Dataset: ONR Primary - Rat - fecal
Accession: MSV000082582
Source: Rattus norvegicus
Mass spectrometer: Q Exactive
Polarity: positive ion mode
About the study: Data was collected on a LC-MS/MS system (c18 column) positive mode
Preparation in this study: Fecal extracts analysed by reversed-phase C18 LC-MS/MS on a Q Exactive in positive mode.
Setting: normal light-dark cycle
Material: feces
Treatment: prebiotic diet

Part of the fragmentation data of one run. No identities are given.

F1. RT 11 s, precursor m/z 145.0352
mz = np.array([126.955,122.019,121.966,117.936,114.965,102.970,102.948,97.008,85.963,84.960,62.930,56.965])
intensity = np.array([3,100,31,2,2,8,2,4,2,57,7,1])

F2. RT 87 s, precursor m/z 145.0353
mz = np.array([145.035,126.956,122.019,121.966,120.981,112.112,104.009,103.956,102.970,100.112,97.008,85.963,84.960,72.081])
intensity = np.array([1,2,100,24,2,3,2,2,12,2,7,1,57,13])

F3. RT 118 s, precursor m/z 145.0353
mz = np.array([126.956,122.019,121.966,120.981,104.009,103.956,102.970,100.112,97.008,86.097,85.963,84.960,72.081,62.929])
intensity = np.array([2,100,24,1,2,2,14,2,9,3,2,57,7,3])

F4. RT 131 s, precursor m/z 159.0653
mz = np.array([159.065,146.961,135.970,135.946,131.975,128.951,117.960,113.964,107.951,90.948,76.933,72.937,57.034,55.935])
intensity = np.array([20,7,7,14,46,17,34,100,7,32,12,66,27,17])

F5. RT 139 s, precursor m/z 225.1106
mz = np.array([225.110,208.954,207.113,165.055,164.071,161.096,125.071,109.076,105.074,93.070,69.072])
intensity = np.array([100,7,7,10,13,8,13,12,7,8,6])

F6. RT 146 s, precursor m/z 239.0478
mz = np.array([216.032,198.021,193.086,193.016,175.005,113.964,105.897,72.937,68.025,63.012,51.995])
intensity = np.array([100,99,7,50,8,23,4,9,4,4,4])

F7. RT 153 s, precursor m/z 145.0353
mz = np.array([145.036,122.019,121.966,117.070,104.009,103.956,102.970,97.008,85.963,84.960,78.997,72.081,62.929,56.966])
intensity = np.array([2,100,35,2,2,5,8,7,2,42,1,5,5,1])

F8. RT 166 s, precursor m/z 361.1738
mz = np.array([361.170,311.174,236.089,148.073,86.097,70.066])
intensity = np.array([100,5,9,10,12,12])

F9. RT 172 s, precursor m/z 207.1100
mz = np.array([185.091,165.102,162.008,161.096,149.060,147.117,147.081,143.997,125.986,120.981,116.053,105.070,102.970,84.960])
intensity = np.array([1,20,2,6,4,2,6,31,21,2,3,2,17,100])

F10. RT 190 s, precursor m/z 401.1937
mz = np.array([401.191,289.179,64.085])
intensity = np.array([100,5,4])

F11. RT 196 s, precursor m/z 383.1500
mz = np.array([365.192,361.145,343.710,343.133,254.070,236.060,215.179,212.074,94.066,91.913,78.042])
intensity = np.array([18,65,18,30,100,35,33,17,23,17,14])

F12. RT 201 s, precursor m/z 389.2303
mz = np.array([389.234,341.215,148.094,134.096,99.092,86.097])
intensity = np.array([100,4,4,7,4,6])

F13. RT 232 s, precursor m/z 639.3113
mz = np.array([639.314,515.232,514.228,471.243,470.239,390.147,389.144,346.158,345.155,337.150,225.070,224.066,212.066,91.912])
intensity = np.array([8,6,41,3,16,5,49,13,100,5,3,83,61,2])

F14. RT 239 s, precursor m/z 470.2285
mz = np.array([429.262,387.131,346.150,345.181,345.145,180.103,178.873,119.086,84.873,81.071,65.897])
intensity = np.array([14,2,12,8,100,3,2,3,2,2,2])

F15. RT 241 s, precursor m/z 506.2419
mz = np.array([506.241,501.239,484.229,483.227,465.217,455.230,437.222,419.210,401.201,383.188,309.160,171.092,95.086,84.960])
intensity = np.array([3,5,14,100,33,3,5,14,19,5,4,21,3,10])

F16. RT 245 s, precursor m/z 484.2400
mz = np.array([360.163,359.160,343.999,333.203,331.164,300.143,271.145,194.082,180.102,147.074,145.101])
intensity = np.array([8,100,4,4,31,4,5,6,5,4,4])

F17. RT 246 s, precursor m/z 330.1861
mz = np.array([330.187,312.217,267.174,205.103,204.100,149.077,148.073,92.071])
intensity = np.array([100,1,1,2,6,3,19,1])

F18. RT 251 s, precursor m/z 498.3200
mz = np.array([457.255,445.296,444.290,441.164,427.285,426.286,409.276,353.247,335.237,317.226,209.133,126.022,92.053,75.027])
intensity = np.array([7,7,10,6,19,33,7,6,28,9,11,17,20,100])

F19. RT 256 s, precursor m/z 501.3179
mz = np.array([501.323,483.314,430.302,429.301,412.292,411.291,345.143,296.898,281.842,210.021,149.096,122.860,66.983,66.024])
intensity = np.array([100,4,2,5,3,10,3,2,2,2,2,2,2,2])

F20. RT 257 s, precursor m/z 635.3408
mz = np.array([483.167,386.427,332.165,331.163,327.168,206.079,204.063,203.089,202.084,180.102,149.123,148.073,140.068,56.895])
intensity = np.array([1,1,10,100,14,19,15,1,45,2,1,20,1,1])

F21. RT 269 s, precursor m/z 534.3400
mz = np.array([534.338,470.133,466.254,465.252,447.242,429.231,426.744,363.237,362.233,345.228,344.222,326.211,248.129,85.896])
intensity = np.array([11,1,2,19,18,7,2,10,100,2,25,6,2,1])

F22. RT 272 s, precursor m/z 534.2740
mz = np.array([511.259,493.250,465.254,447.241,429.232,363.236,362.232,344.223,312.921,270.303,239.869,149.184,115.019,91.911])
intensity = np.array([63,16,40,72,16,11,100,24,7,6,7,7,7,12])

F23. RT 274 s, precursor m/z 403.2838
mz = np.array([403.287,385.275,367.263,349.253,345.243,327.232,173.132,159.117,135.117,133.101,121.101,107.086,95.086,93.070])
intensity = np.array([70,100,89,12,22,13,11,25,11,10,12,23,26,19])

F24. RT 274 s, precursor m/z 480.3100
mz = np.array([462.302,444.295,427.286,386.199,353.246,335.237,317.228,227.144,211.148,209.133,124.043,107.086,92.053,75.027])
intensity = np.array([16,7,7,5,17,21,5,7,6,5,6,6,26,100])

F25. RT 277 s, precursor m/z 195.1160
mz = np.array([195.118,154.990,136.048,135.044,131.974,130.989,113.964,112.978,112.967,111.969,90.948,72.937,71.952,58.066])
intensity = np.array([26,5,5,39,45,15,100,11,5,3,5,16,34,12])

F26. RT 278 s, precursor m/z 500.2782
mz = np.array([500.279,453.721,243.803,91.913,85.027,67.038])
intensity = np.array([100,4,4,6,4,4])

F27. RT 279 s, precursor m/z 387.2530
mz = np.array([387.250,370.246,369.242,351.232,333.220,175.112,173.097,147.117,145.101,133.101,121.101,119.086,107.086,95.086])
intensity = np.array([66,12,100,58,13,21,12,12,11,14,12,11,26,10])

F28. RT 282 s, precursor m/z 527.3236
mz = np.array([527.330,478.211,467.305,402.238,388.221,384.229,370.211,343.223,342.218,328.205,214.910,163.805,150.091,114.122])
intensity = np.array([61,6,6,30,8,21,6,9,100,6,5,4,17,5])

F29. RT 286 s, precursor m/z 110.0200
mz = np.array([97.010,96.009,90.948,88.005,87.004,86.007,81.070,77.999,72.938,67.055,55.055])
intensity = np.array([1,10,1,3,100,3,4,12,3,11,1])

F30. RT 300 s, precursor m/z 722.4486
mz = np.array([656.533,463.948,430.268,305.186,287.174,180.102,168.102,166.086,138.091,126.091,80.045,63.026])
intensity = np.array([4,4,34,32,6,100,9,6,5,4,4,3])

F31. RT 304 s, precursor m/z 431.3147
mz = np.array([431.319,413.307,395.295,173.132,159.117,145.101,133.101,121.101,109.101,107.086,97.101,95.086,93.070,81.070])
intensity = np.array([51,100,44,11,15,14,15,12,25,29,28,36,13,15])

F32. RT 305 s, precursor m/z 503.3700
mz = np.array([503.369,491.841,475.332,315.196,186.043,185.108,85.069,75.019,71.987])
intensity = np.array([100,12,9,8,8,8,9,6,7])

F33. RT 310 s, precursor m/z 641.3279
mz = np.array([641.330,349.150,338.153,337.150,316.170,315.168,225.070,224.066,213.069,212.066,202.084,91.911])
intensity = np.array([3,11,5,64,2,19,5,100,2,34,1,2])

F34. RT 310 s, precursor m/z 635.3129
mz = np.array([510.224,462.319,456.215,385.144,367.155,361.143,350.147,349.144,343.141,331.135,254.070,242.069,224.059,180.102])
intensity = np.array([11,3,11,7,26,5,8,100,8,17,6,2,21,5])

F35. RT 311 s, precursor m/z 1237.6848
mz = np.array([1168.096,920.904,841.820,641.326,619.346,342.747,337.148,327.169,315.167,261.746,224.066,212.066,202.084,148.073])
intensity = np.array([7,7,8,9,7,7,60,8,100,7,93,33,66,15])

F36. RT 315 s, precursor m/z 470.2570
mz = np.array([448.245,447.242,430.236,429.231,180.102,107.086,80.948])
intensity = np.array([14,100,5,33,6,1,3])

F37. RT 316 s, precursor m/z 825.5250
mz = np.array([569.341,436.252,435.248,413.267,248.756,243.974,226.078,91.914,80.950,61.002,58.072])
intensity = np.array([2,12,100,20,2,2,2,2,1,2,1])

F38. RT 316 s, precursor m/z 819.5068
mz = np.array([817.986,497.135,448.247,447.241,429.228,373.939,324.999,75.900])
intensity = np.array([3,4,13,100,25,3,2,2])

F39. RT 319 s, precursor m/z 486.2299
mz = np.array([463.213,447.043,446.207,445.204,427.195,327.665,214.196,129.866,120.961,107.086])
intensity = np.array([19,5,21,100,7,5,5,4,4,7])

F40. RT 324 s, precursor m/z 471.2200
mz = np.array([471.226,466.254,465.257,448.243,447.241,436.252,435.248,430.234,429.231,414.268,413.268,345.183,166.087,80.948])
intensity = np.array([3,7,12,3,17,18,100,3,8,2,10,2,1,62])

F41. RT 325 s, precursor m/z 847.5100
mz = np.array([622.858,566.723,457.331,436.249,435.247,413.269,247.777,181.028])
intensity = np.array([8,6,12,21,100,26,6,7])

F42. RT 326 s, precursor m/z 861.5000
mz = np.array([472.035,471.222,435.247,413.267,375.300,143.993,89.078,84.918,80.948,51.915])
intensity = np.array([4,36,100,17,4,4,3,3,36,3])

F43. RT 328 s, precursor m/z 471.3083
mz = np.array([471.304,442.451,435.246,431.236,348.850,259.212,253.873,175.906,121.902,91.914,80.948,79.055,77.917])
intensity = np.array([100,6,20,5,6,6,6,5,5,8,12,4,5])

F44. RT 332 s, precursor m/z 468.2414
mz = np.array([446.228,445.226,433.230,427.219,404.725,366.801,271.096,196.167,100.018,90.002,80.948,63.935])
intensity = np.array([9,100,11,33,5,5,5,4,4,4,27,3])

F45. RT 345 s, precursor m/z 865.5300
mz = np.array([474.244,473.241,438.268,437.264,80.948])
intensity = np.array([4,32,2,15,100])

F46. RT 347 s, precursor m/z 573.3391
mz = np.array([573.336,448.262,437.264,420.054,328.169,327.168,316.172,315.168,281.163,203.087,202.084,184.074,148.073,146.058])
intensity = np.array([9,2,2,2,2,31,7,57,6,6,100,2,27,19])

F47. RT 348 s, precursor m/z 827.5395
mz = np.array([622.496,468.381,467.844,437.262,436.252,435.248,417.240,404.077])
intensity = np.array([4,4,4,19,62,100,4,3])

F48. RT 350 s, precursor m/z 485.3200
mz = np.array([485.319,467.315,391.119,379.121,297.075,285.076,273.077,244.165,195.029,121.065,107.049,75.892])
intensity = np.array([100,19,14,11,18,13,9,9,52,13,18,7])

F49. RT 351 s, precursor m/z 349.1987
mz = np.array([349.198,308.131,307.128,211.193,159.040,134.160,63.017])
intensity = np.array([100,13,35,7,24,7,5])

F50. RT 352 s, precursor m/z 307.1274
mz = np.array([307.129,285.940,221.824,221.804,213.817,159.039,90.976,60.000])
intensity = np.array([100,7,7,7,7,63,12,5])

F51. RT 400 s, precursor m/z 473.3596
mz = np.array([473.360,353.122,292.085,200.952,197.251,106.103,91.913,67.921,64.978,56.041])
intensity = np.array([100,3,5,8,3,3,5,3,22,3])

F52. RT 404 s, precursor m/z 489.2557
mz = np.array([489.258,422.272,421.269,241.082,133.142,90.977,82.945,80.948,77.094,61.060])
intensity = np.array([13,15,100,4,4,29,30,15,3,3])

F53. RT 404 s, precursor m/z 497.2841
mz = np.array([451.274,434.267,433.266,429.297,415.253,345.240,301.120,269.137,95.102,91.912,90.977])
intensity = np.array([27,6,51,87,23,8,6,6,5,7,100])

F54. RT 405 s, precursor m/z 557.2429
mz = np.array([500.233,489.256,422.272,421.269,293.814,90.977,83.948])
intensity = np.array([7,30,9,100,7,61,6])

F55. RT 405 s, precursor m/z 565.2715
mz = np.array([429.298,275.225,164.928,158.964,90.977,86.926,64.993,64.978,50.966])
intensity = np.array([100,6,5,59,9,6,6,14,5])

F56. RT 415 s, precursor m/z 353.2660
mz = np.array([353.267,97.945,92.902,90.977,80.948,69.905,55.013])
intensity = np.array([100,3,3,6,12,3,2])

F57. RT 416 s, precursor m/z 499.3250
mz = np.array([499.324,254.881,226.952,158.964,91.913,90.977,72.051])
intensity = np.array([100,3,11,4,3,6,2])

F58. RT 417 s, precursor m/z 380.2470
mz = np.array([357.232,340.224,339.221,321.211,278.216,209.144,74.998,55.048])
intensity = np.array([42,7,100,47,4,4,3,3])

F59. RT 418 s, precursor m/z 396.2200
mz = np.array([378.210,373.189,355.194,338.186,337.182,336.184,335.165,333.151,215.056,183.117,171.117,107.085,95.085,72.937])
intensity = np.array([5,4,53,4,100,4,33,4,5,4,3,4,4,4])

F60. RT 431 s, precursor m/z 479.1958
mz = np.array([447.271,439.310,438.307,438.216,437.303,347.751,344.226,343.222,123.080,99.135,80.948])
intensity = np.array([2,2,30,2,60,2,11,100,1,1,1])

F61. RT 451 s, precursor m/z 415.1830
mz = np.array([348.197,347.196,313.690,209.210,90.977,81.117,64.978])
intensity = np.array([7,100,5,5,21,5,19])

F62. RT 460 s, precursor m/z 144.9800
mz = np.array([144.982,121.966,103.956,100.112,62.929])
intensity = np.array([5,100,12,2,18])

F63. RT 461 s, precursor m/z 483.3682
mz = np.array([483.367,287.893,278.895,259.838,191.105,157.845,146.046,115.037,97.108,91.915,91.910,81.060,71.004,64.978])
intensity = np.array([100,5,7,4,5,4,4,27,4,6,6,5,5,10])

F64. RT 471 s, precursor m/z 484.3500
mz = np.array([484.351,349.210,322.975,321.276,265.704,249.824,239.912,159.942,149.189])
intensity = np.array([100,7,4,63,5,3,4,3,3])

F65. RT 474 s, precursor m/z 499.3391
mz = np.array([499.339,282.776,226.952,158.964,130.120,118.853,101.873,90.977,74.940,64.921])
intensity = np.array([100,2,11,9,2,2,1,16,1,2])

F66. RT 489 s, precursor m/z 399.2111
mz = np.array([399.211,199.072,108.866,71.086,57.070])
intensity = np.array([100,10,7,6,54])

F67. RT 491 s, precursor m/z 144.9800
mz = np.array([144.982,121.966,103.956,100.112,62.929])
intensity = np.array([6,100,13,2,19])

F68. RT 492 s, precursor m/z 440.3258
mz = np.array([440.326,320.660,305.279,266.865,177.170,168.989,166.078,158.034,109.101,90.977,84.038,76.984,64.903,57.890])
intensity = np.array([100,2,4,2,2,1,2,20,2,7,1,1,1,1])

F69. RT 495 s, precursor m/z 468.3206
mz = np.array([468.321,319.261,249.010,172.049])
intensity = np.array([100,13,3,4])

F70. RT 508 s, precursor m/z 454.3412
mz = np.array([454.342,321.952,305.281,213.088,173.053,172.049,52.077])
intensity = np.array([100,1,11,2,1,15,1])

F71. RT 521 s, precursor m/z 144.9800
mz = np.array([144.982,122.970,121.966,103.956,100.112,80.939,62.929])
intensity = np.array([6,1,100,12,1,1,19])

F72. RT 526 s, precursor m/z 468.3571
mz = np.array([468.358,305.282,186.065,183.047,75.987])
intensity = np.array([100,9,14,1,1])

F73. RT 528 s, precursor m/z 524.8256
mz = np.array([374.906,320.865,254.820,252.877,185.889,184.889,84.910])
intensity = np.array([8,42,6,65,7,100,5])

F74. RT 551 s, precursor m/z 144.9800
mz = np.array([144.982,121.966,103.956,100.112,62.929])
intensity = np.array([6,100,11,2,19])

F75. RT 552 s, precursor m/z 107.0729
mz = np.array([107.073,67.887])
intensity = np.array([100,6])

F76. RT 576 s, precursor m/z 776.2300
mz = np.array([429.089,371.100,359.029,356.071,355.070,299.061,285.009,281.051,225.043,223.064,167.055,149.045,91.057,73.047])
intensity = np.array([15,15,46,14,77,81,57,11,20,36,26,14,100,46])

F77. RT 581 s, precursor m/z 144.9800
mz = np.array([144.982,121.966,120.965,103.956,62.929])
intensity = np.array([6,100,2,11,16])

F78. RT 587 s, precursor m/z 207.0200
mz = np.array([184.002,165.991,156.991,138.980,133.975,116.973,116.053,115.964])
intensity = np.array([11,7,4,1,29,4,1,100])

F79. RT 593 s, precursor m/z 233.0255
mz = np.array([180.075,163.879,147.014,108.030,105.003,104.008,87.977,76.021])
intensity = np.array([7,8,25,8,8,100,51,8])

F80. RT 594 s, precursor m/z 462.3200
mz = np.array([462.324,384.687,364.211,363.207,351.208,350.199,334.173,306.137,271.030,264.089,251.082,165.823,143.184,90.977])
intensity = np.array([33,2,13,100,2,4,3,4,2,2,24,2,2,2])

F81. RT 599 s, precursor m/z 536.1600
mz = np.array([415.038,359.029,344.977,300.062,299.061,281.051,263.958,239.095,225.043,195.970,167.055,149.045,91.057,73.047])
intensity = np.array([8,8,11,14,100,13,5,8,5,6,42,17,19,11])

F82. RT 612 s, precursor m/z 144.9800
mz = np.array([144.982,122.970,121.966,103.956,62.929])
intensity = np.array([6,1,100,12,18])

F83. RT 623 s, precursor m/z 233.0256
mz = np.array([179.035,163.016,147.014,123.970,105.004,104.008,91.912,87.977,66.984])
intensity = np.array([6,5,25,6,7,100,8,49,5])

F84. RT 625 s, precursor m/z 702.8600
mz = np.array([362.926,226.952,158.964,105.087,91.912,90.977,84.072,78.099,75.065])
intensity = np.array([20,100,65,4,7,62,5,4,4])

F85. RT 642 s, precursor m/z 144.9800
mz = np.array([144.982,122.970,121.966,103.956,62.929])
intensity = np.array([6,1,100,12,19])

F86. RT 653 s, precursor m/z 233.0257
mz = np.array([147.014,139.988,124.849,116.090,105.004,104.008,87.977,81.890,77.111])
intensity = np.array([15,6,6,6,13,100,73,6,6])

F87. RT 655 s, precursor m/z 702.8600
mz = np.array([518.302,408.174,362.928,233.088,226.952,222.113,213.851,207.810,158.964,128.830,95.063,90.977,77.087,72.928])
intensity = np.array([4,4,6,5,100,4,4,4,55,4,3,52,3,4])

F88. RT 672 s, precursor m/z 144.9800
mz = np.array([144.982,122.970,121.966,103.956,62.929])
intensity = np.array([6,2,100,12,19])

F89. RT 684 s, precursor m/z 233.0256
mz = np.array([210.899,174.129,147.014,136.948,127.170,104.008,87.977,78.928])
intensity = np.array([6,6,22,6,6,100,54,5])

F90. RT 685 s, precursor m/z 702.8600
mz = np.array([614.083,539.505,362.927,319.333,294.938,257.842,226.951,158.964,90.977])
intensity = np.array([5,5,8,5,5,6,100,55,51])

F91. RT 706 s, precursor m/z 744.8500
mz = np.array([404.915,336.927,226.952,200.952,158.963,90.977,64.978])
intensity = np.array([5,19,5,100,5,6,52])

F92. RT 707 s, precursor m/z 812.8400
mz = np.array([599.400,472.902,404.915,336.962,336.927,305.675,226.953,200.952,200.781,182.009,158.965,102.962,90.977,64.978])
intensity = np.array([2,2,6,2,23,2,9,100,1,1,5,1,11,46])

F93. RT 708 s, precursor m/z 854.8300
mz = np.array([716.018,609.903,544.665,502.398,378.916,310.929,226.952,200.952,174.953,158.964,112.945,91.913,90.977,64.978])
intensity = np.array([7,8,7,7,25,34,14,62,100,21,7,24,14,36])

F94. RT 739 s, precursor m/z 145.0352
mz = np.array([145.035,126.955,122.019,121.966,104.009,103.955,102.970,97.008,85.963,84.960,78.997,72.081,62.929])
intensity = np.array([3,2,100,58,3,7,5,6,2,26,2,2,9])
